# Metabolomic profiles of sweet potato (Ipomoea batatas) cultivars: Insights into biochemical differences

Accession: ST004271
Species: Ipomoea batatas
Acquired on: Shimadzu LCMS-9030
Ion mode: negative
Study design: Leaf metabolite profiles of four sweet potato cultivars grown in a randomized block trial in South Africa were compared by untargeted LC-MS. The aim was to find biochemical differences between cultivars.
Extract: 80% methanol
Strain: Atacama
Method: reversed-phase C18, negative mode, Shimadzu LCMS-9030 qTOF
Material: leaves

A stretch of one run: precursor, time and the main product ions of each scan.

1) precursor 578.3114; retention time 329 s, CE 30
(205.5013,36)
(286.3892,55)
(293.2129,91)
(578.3167,100)

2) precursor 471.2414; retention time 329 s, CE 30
(471.2360,100)

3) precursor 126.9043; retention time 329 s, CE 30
(126.9043,100)

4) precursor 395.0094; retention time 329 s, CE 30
(165.0197,100)

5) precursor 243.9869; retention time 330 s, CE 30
(186.0316,34)
(239.6050,53)
(241.0149,63)
(242.0212,100)

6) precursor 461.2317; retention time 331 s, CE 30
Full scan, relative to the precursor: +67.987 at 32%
(275.2021,69)
(293.2119,100)

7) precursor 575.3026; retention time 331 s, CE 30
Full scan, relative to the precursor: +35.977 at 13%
(275.2010,24)
(293.2128,100)
(431.2439,18)
(505.2868,34)

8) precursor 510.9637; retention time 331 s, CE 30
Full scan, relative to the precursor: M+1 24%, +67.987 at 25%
(431.0074,100)

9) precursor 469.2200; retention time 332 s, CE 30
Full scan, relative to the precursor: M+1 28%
(161.0246,100)
(469.2192,91)

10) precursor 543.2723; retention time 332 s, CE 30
(145.0292,100)
(507.2932,52)

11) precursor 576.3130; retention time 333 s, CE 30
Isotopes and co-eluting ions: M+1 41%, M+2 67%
(275.6994,100)

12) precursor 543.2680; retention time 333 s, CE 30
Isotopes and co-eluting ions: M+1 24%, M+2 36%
(145.0290,100)
(433.2591,45)
(505.2755,49)
(507.2962,83)
